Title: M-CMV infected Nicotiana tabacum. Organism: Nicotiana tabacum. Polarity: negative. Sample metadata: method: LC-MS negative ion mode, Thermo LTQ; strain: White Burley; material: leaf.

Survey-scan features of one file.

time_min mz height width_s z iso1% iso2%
1.59 490.2 6.1e2 2 - - -
1.60 172.1 2.2e3 2 - - -
1.60 250.2 1.9e3 10 - - -
1.60 192.2 1.6e3 5 - - -
1.60 218.1 1.3e3 3 - - -
1.60 206.2 1.2e3 6 - - -
1.60 270.1 8.7e2 2 - - -
1.60 288.2 7.3e2 5 - - -
1.60 363.2 7.3e2 3 - - -
1.61 269.1 2.5e3 2 - - -
1.61 175.1 2.1e3 2 - - -
1.61 228.1 1.1e3 3 - - -
1.61 400.2 6.0e2 3 - - -
1.61 429.0 5.2e2 4 - - -
1.62 372.4 6.9e2 6 - - -
1.62 549.2 2.3e3 2 1 21 -
1.62 373.1 2.0e3 2 - - -
1.62 380.2 1.2e3 3 - - -
1.62 260.4 8.3e2 4 - - -
1.62 290.2 7.3e2 2 - - -
1.63 263.1 2.7e3 3 - - -
1.63 520.2 1.8e3 2 - - -
1.63 325.2 1.5e3 2 - - -
1.63 666.3 1.4e3 3 - - -
1.63 217.1 1.2e3 4 - - -
1.63 402.3 9.5e2 2 - - -
1.63 257.2 8.2e2 4 - - -
1.63 498.1 5.6e2 3 - - -
1.64 488.3 1.2e3 2 1 25 -
1.64 497.2 6.4e2 3 - - -
1.64 379.3 5.9e2 5 - - -
1.65 110.2 7.7e2 6 - - -
1.65 424.2 5.7e2 3 - - -
1.66 291.1 7.5e2 4 - - -
1.66 667.3 6.7e2 4 1 42 -
1.67 505.4 9.4e2 3 - - -
1.67 356.0 8.4e2 2 - - -
1.67 415.2 7.0e2 3 - - -
1.67 420.2 6.0e2 3 - - -
1.67 309.0 3.3e3 2 1 23 14
1.67 266.1 2.8e3 1 - - -
1.67 416.3 1.9e3 3 - - -
1.67 417.2 1.2e3 3 - - -
1.67 154.1 1.2e3 3 - - -
1.67 267.1 9.9e2 3 - - -
1.67 391.0 5.5e2 6 - - -
1.68 236.1 8.5e2 11 - - -
1.68 401.2 5.8e2 14 - - -
1.68 989.1 5.5e2 2 - - -
1.69 301.0 2.4e3 3 - - -
1.69 364.0 8.7e2 3 - - -
1.69 743.4 6.8e2 4 1 51 -
1.70 369.2 3.5e3 2 1 24 -
1.70 571.3 2.4e3 3 - - -
1.70 384.2 1.9e3 2 - - -
1.70 244.2 1.7e3 6 - - -
1.70 304.1 1.6e3 3 - - -
1.70 361.3 6.8e2 4 - - -
1.70 433.3 6.2e2 3 - - -
1.71 529.3 2.1e3 3 1 44 20
1.71 367.2 1.3e3 2 - - -
1.71 451.2 1.0e3 4 - - -
1.71 366.2 6.6e2 5 - - -
1.71 368.2 6.6e2 3 - - -
1.71 459.3 5.8e2 3 - - -
1.71 376.1 5.6e2 7 - - -
1.72 393.0 3.1e3 2 1 17 -
1.72 86.2 1.5e3 20 - - -
1.72 278.9 1.2e3 5 - - -
1.72 307.1 9.4e2 4 - - -
1.72 274.1 7.4e2 3 - - -
1.72 450.3 6.8e2 9 - - -
1.72 317.8 6.5e2 4 - - -
1.72 352.1 6.0e2 3 - - -
1.72 355.0 3.9e3 2 - - -
1.72 201.1 2.1e3 2 - - -
1.72 190.0 1.6e3 3 - - -
1.72 290.1 5.8e2 2 - - -
1.73 666.3 2.0e3 3 1 26 -
1.73 465.1 1.2e3 4 - - -
1.73 272.1 1.0e3 4 - - -
1.73 351.1 9.4e2 3 - - -
1.74 217.1 4.1e3 2 - - -
1.74 187.1 3.4e3 3 - - -
1.74 464.3 3.4e3 1 1 27 -
1.74 243.1 2.6e3 2 - - -
1.74 231.0 2.0e3 3 - - -
1.74 429.2 1.1e3 3 - - -
1.74 333.2 6.6e2 5 - - -
1.74 515.1 6.1e2 4 - - -
1.74 246.1 5.3e2 3 - - -
1.75 560.4 8.2e2 3 1 37 28
1.75 402.3 7.5e2 5 - - -
1.75 577.2 6.9e2 4 1 43 -
1.75 430.2 5.5e2 8 - - -
1.76 372.2 3.0e3 2 - - -
1.76 403.2 1.3e3 2 1 25 -
1.76 288.2 9.4e2 3 - - -
1.76 396.1 8.7e2 3 - - -
1.76 337.2 5.5e2 5 - - -
1.77 339.2 2.2e3 3 1 21 -
1.77 449.4 5.9e2 3 - - -
1.77 515.4 5.2e2 10 - - -
1.77 343.2 3.6e3 2 - - -
1.77 447.2 1.7e3 3 1 25 -
1.77 379.2 6.6e2 5 - - -
1.77 292.5 6.6e2 3 - - -
1.78 111.2 2.1e3 8 - - -
1.78 293.1 1.1e3 4 - - -
1.78 431.3 7.2e2 3 - - -
1.79 263.1 1.3e3 3 - - -
1.79 398.1 7.4e2 2 1 34 -
1.79 335.0 7.3e2 3 - - -
1.79 369.2 6.5e2 3 - - -
1.80 317.5 1.1e3 9 - - -
1.80 262.2 8.5e2 3 - - -
1.80 314.2 8.1e2 4 - - -
1.80 361.2 7.9e2 3 - - -
1.80 371.2 5.5e2 4 - - -
1.80 370.3 5.2e2 5 - - -
1.81 317.2 1.8e3 3 - - -
1.81 315.3 7.4e2 3 - - -
1.82 504.2 3.6e3 2 1 27 -
1.82 96.2 2.3e3 10 - - -
1.82 389.1 1.2e3 4 - - -
1.82 291.1 6.4e2 4 - - -
1.83 572.2 2.3e3 2 1 37 15
1.83 287.1 1.0e3 3 - - -
1.83 282.4 7.2e2 6 - - -
1.83 429.3 1.6e3 3 - - -
1.83 417.3 8.8e2 3 - - -
1.83 313.1 5.7e2 3 - - -
1.84 296.3 7.0e2 6 - - -
1.86 473.3 1.3e3 5 - - -
1.86 381.2 1.2e3 3 - - -
1.86 387.3 6.8e2 5 - - -
1.86 445.2 5.5e2 6 - - -
1.88 285.0 2.9e3 3 1 20 -
1.88 504.2 2.1e3 2 1 38 13
1.88 311.2 1.4e3 3 1 18 -
1.88 486.3 7.4e2 4 - - -
1.88 345.2 2.7e3 6 - - -
1.88 304.1 1.6e3 3 1 29 -
1.88 433.2 1.3e3 3 - - -
1.88 509.2 1.1e3 2 - - -
1.88 303.2 7.9e2 5 - - -
1.89 337.2 2.4e3 2 - - -
1.89 278.6 7.3e2 7 - - -
1.91 342.1 2.9e3 2 - - -
1.91 373.2 2.5e3 2 1 39 -
1.91 317.2 1.1e3 6 - - -
1.91 452.2 1.1e3 1 - - -
1.91 365.3 8.6e2 3 - - -
1.91 346.2 7.8e2 4 - - -
1.91 401.2 6.3e2 3 - - -
1.91 246.1 6.0e2 3 - - -
1.91 347.2 5.2e2 3 - - -
1.91 556.5 5.1e2 2 - - -
1.92 218.0 2.8e3 2 - - -
1.92 256.2 2.7e3 3 - - -
1.92 315.0 2.5e3 2 - - -
1.92 254.5 2.0e3 21 - - -
1.92 274.1 1.6e3 2 - - -
1.92 232.1 1.5e3 8 - - -
1.92 343.0 1.5e3 2 - - -
1.92 244.1 1.5e3 2 - - -
1.92 217.0 1.5e3 3 - - -
1.92 230.1 1.4e3 3 - - -
1.92 344.1 1.4e3 2 - - -
1.92 289.1 1.4e3 2 - - -
1.92 229.1 1.4e3 3 - - -
1.92 382.3 1.3e3 2 - - -
1.92 359.2 1.3e3 2 - - -
1.92 240.1 1.3e3 2 - - -
1.92 385.2 9.5e2 2 - - -
1.92 383.2 7.6e2 4 - - -
1.92 330.2 7.3e2 5 - - -
1.92 555.5 7.3e2 1 - - -
1.92 451.2 6.6e2 4 - - -
1.92 400.3 6.5e2 5 - - -
1.92 290.1 6.5e2 2 - - -
1.92 553.4 6.0e2 3 - - -
1.92 307.2 2.9e3 2 1 18 -
1.92 242.1 1.2e3 4 - - -
1.92 265.2 1.1e3 2 - - -
1.92 228.1 9.8e2 2 - - -
1.92 355.1 9.3e2 2 - - -
1.92 332.1 7.4e2 4 - - -
1.92 377.2 5.8e2 3 - - -
1.92 443.2 5.7e2 3 - - -
1.93 353.2 1.6e3 2 - - -
1.93 333.1 1.4e3 3 - - -
1.93 487.3 8.2e2 6 1 46 -
1.93 354.3 7.2e2 4 - - -
1.93 358.2 6.3e2 3 - - -
1.94 270.1 3.4e3 2 - - -
1.94 187.0 2.6e3 3 - - -
1.94 235.0 1.8e3 2 - - -
1.94 181.1 1.6e3 4 - - -
1.94 306.1 1.1e3 2 - - -
1.94 435.0 1.1e3 2 - - -
1.94 224.1 1.0e3 2 - - -
1.94 399.1 6.7e2 9 - - -
1.95 209.9 3.9e3 2 - - -
1.95 222.1 3.2e3 3 - - -
1.95 248.0 2.8e3 2 - - -
1.95 369.1 2.1e3 2 1 30 -
1.95 326.2 2.0e3 2 - - -
1.95 329.1 1.9e3 2 - - -
1.95 387.4 1.7e3 2 - - -
1.95 551.2 1.7e3 2 - - -
1.95 351.1 1.5e3 2 1 38 -
1.95 532.4 1.4e3 2 1 30 -
1.95 247.1 1.3e3 2 - - -
1.95 160.3 1.2e3 4 - - -
1.95 403.3 9.2e2 3 - - -
1.95 516.3 8.0e2 3 - - -
1.95 340.0 8.0e2 2 - - -
1.95 325.1 7.0e2 10 - - -
1.96 243.1 1.9e3 5 - - -
1.96 572.2 1.0e3 3 1 21 -
1.97 324.3 9.1e2 2 - - -
1.97 261.1 8.7e2 3 - - -
1.97 457.3 6.2e2 7 - - -
1.97 536.3 6.2e2 3 - - -
1.97 515.2 1.8e3 2 - - -
1.97 419.3 9.0e2 2 - - -
1.97 335.2 8.1e2 2 - - -
1.97 341.2 6.2e2 3 - - -
1.98 327.2 2.3e3 2 1 22 -
1.98 331.1 9.2e2 2 - - -
1.99 266.1 1.4e3 2 - - -
2.00 504.3 2.3e3 2 - - -
2.01 278.2 3.0e3 2 - - -
2.01 431.2 2.6e3 2 1 26 -
2.01 740.7 1.3e3 3 - - -
2.01 750.2 7.5e2 2 - - -
2.01 472.4 5.7e2 7 - - -
2.02 481.3 1.4e3 2 1 31 20
2.02 373.2 9.6e2 9 - - -
2.02 309.2 8.6e2 3 - - -
2.02 398.2 7.9e2 3 - - -
2.02 436.2 2.3e3 3 1 25 -
2.02 359.2 2.1e3 2 1 27 -
2.02 275.2 1.4e3 2 - - -
2.02 551.2 1.1e3 4 - - -
2.02 592.3 9.1e2 2 - - -
2.02 416.3 6.1e2 6 - - -
2.03 387.2 1.7e3 2 1 39 -
2.03 345.1 1.4e3 3 - - -
2.03 358.3 1.2e3 2 - - -
2.03 372.2 7.5e2 4 - - -
2.03 403.2 7.2e2 5 1 41 -
2.04 400.3 1.8e3 3 1 35 -
2.04 251.2 1.5e3 3 - - -
2.04 371.1 1.0e3 2 - - -
2.04 460.3 5.8e2 3 - - -
2.05 236.2 1.6e3 5 - - -
2.05 252.1 1.1e3 4 - - -
2.05 580.2 5.8e2 2 1 54 -
2.06 504.3 2.7e3 3 1 28 -
2.06 286.3 1.6e3 3 - - -
2.06 258.2 1.3e3 3 - - -
2.06 455.2 1.2e3 3 - - -
2.06 489.1 1.0e3 4 - - -
2.06 563.6 7.5e2 3 - - -
2.07 288.2 1.6e3 3 - - -
2.07 292.2 1.2e3 2 - - -
2.07 382.2 1.1e3 2 1 38 -
2.07 574.4 7.6e2 3 - - -
2.07 563.3 6.2e2 6 - - -
2.07 234.1 5.7e2 3 - - -
2.08 449.2 1.9e3 3 1 23 -
2.08 353.2 9.9e2 3 - - -
2.08 224.1 8.4e2 5 - - -
2.08 156.2 7.1e2 14 - - -
2.08 314.6 6.7e2 7 - - -
2.08 375.2 6.4e2 3 - - -
2.08 388.6 5.4e2 3 - - -
2.08 411.2 8.8e2 4 - - -
2.08 294.1 8.6e2 2 - - -
2.08 499.2 6.7e2 4 - - -
2.08 409.1 5.3e2 8 - - -
2.09 192.3 1.2e3 5 - - -
2.10 359.1 1.2e3 5 - - -
2.11 337.2 2.3e3 3 1 31 16
2.11 387.3 1.5e3 3 - - -
2.11 289.2 1.2e3 3 - - -
2.11 344.4 7.1e2 3 - - -
2.12 182.1 3.3e3 3 - - -
2.12 592.3 2.6e3 2 1 34 15
2.12 295.3 1.5e3 3 - - -
2.12 687.9 7.3e2 3 - - -
2.13 221.1 1.3e3 4 - - -
2.13 267.2 1.0e3 3 - - -
2.13 317.5 8.7e2 11 - - -
2.13 442.4 5.8e2 5 - - -
2.14 595.2 1.8e3 2 - - -
2.14 450.9 6.5e2 3 - - -
2.15 272.1 3.5e3 2 - - -
2.15 188.2 2.6e3 2 - - -
2.15 532.4 1.3e3 2 1 27 -
2.15 290.2 1.1e3 2 - - -
2.15 265.2 9.6e2 6 - - -
2.15 293.2 8.7e2 5 - - -
2.15 509.2 7.6e2 2 - - -
2.15 266.1 7.5e2 7 - - -
2.15 322.2 6.9e2 1 - - -
2.16 529.3 4.5e3 2 1 26 10
2.16 231.1 2.7e3 4 - - -
2.16 178.4 1.8e3 4 - - -
2.16 288.2 1.6e3 4 - - -
2.16 230.1 1.4e3 4 - - -
2.16 264.2 1.0e3 8 - - -
2.16 313.1 9.5e2 2 - - -
2.16 356.1 8.5e2 2 - - -
2.16 246.1 8.3e2 2 - - -
2.16 354.3 6.8e2 4 - - -
2.16 319.4 6.7e2 7 - - -
2.16 238.0 6.4e2 2 - - -
2.16 306.2 6.2e2 4 - - -
2.16 358.5 5.8e2 6 - - -
2.16 395.2 5.7e2 9 - - -
2.16 500.2 5.5e2 4 - - -
2.17 202.3 1.2e3 2 - - -
2.17 940.2 1.1e3 3 - - -
2.17 860.4 1.1e3 3 - - -
2.17 433.2 1.0e3 4 - - -
2.17 371.2 9.7e2 3 - - -
2.17 873.7 8.3e2 5 - - -
2.17 481.1 8.2e2 2 - - -
2.17 331.3 8.0e2 3 - - -
2.17 879.4 6.9e2 2 1 59 -
2.17 477.3 6.8e2 2 - - -
2.17 465.3 6.7e2 2 - - -
2.17 262.1 5.9e2 2 - - -
2.17 201.2 4.4e3 5 - - -
2.17 663.4 4.2e3 2 - - -
2.17 438.4 3.8e3 2 - - -
2.17 414.4 3.7e3 2 - - -
2.17 292.2 3.6e3 3 - - -
2.17 647.4 3.2e3 2 - - -
2.17 258.2 3.0e3 2 - - -
2.17 302.0 2.6e3 2 - - -
2.17 244.1 2.0e3 3 - - -
2.17 222.1 1.7e3 4 - - -
2.17 446.3 1.7e3 3 - - -
2.17 271.1 1.4e3 4 - - -
2.17 321.3 1.1e3 2 - - -
2.17 858.6 1.1e3 1 - - -
2.17 859.5 1.1e3 3 - - -
2.17 622.4 9.4e2 1 - - -
2.17 447.2 9.1e2 2 1 19 -
2.17 357.2 9.1e2 5 - - -
2.17 240.2 8.1e2 2 - - -
2.17 670.3 7.6e2 2 - - -
2.17 485.4 7.0e2 3 - - -
2.17 383.8 6.9e2 2 - - -
2.17 263.3 5.7e2 2 - - -
2.17 268.0 5.4e2 2 - - -
2.17 544.5 5.1e2 2 - - -
2.18 329.3 2.8e3 2 - - -
2.18 308.2 2.4e3 4 1 31 -
2.18 248.2 1.5e3 4 - - -
2.18 278.2 1.3e3 2 - - -
2.18 451.3 1.2e3 2 - - -
2.18 324.1 1.1e3 3 - - -
2.18 452.3 8.7e2 4 - - -
2.18 454.4 8.5e2 3 - - -
2.18 410.2 8.5e2 3 - - -
2.18 252.2 7.8e2 4 - - -
2.18 487.4 7.8e2 3 - - -
2.18 400.4 7.5e2 5 - - -
2.18 376.2 5.9e2 4 - - -
2.18 341.2 5.6e2 23 - - -
2.19 249.1 3.6e3 2 - - -
2.19 90.2 2.6e3 5 - - -
2.19 411.1 2.1e3 2 - - -
2.19 434.3 2.0e3 3 1 29 -
2.19 450.2 1.3e3 2 - - -
2.19 396.2 1.2e3 3 - - -
2.19 638.4 1.2e3 2 - - -
2.19 658.3 1.1e3 2 - - -
2.19 220.2 1.0e3 3 - - -
2.19 654.4 1.0e3 4 - - -
2.19 361.3 8.8e2 3 - - -
2.19 659.2 8.7e2 2 - - -
2.19 405.2 8.3e2 3 - - -
2.19 406.3 7.5e2 4 - - -
2.19 885.3 7.1e2 3 - - -
2.19 461.4 6.0e2 4 - - -
2.19 316.0 5.9e2 9 - - -
2.19 291.1 5.8e2 3 - - -
2.19 276.1 5.7e2 3 - - -
2.19 378.4 5.6e2 3 - - -
2.19 422.0 5.4e2 4 - - -
2.20 429.3 2.2e3 2 - - -
2.20 111.1 1.6e3 6 - - -
2.20 287.1 1.5e3 2 - - -
2.20 302.8 1.4e3 2 - - -
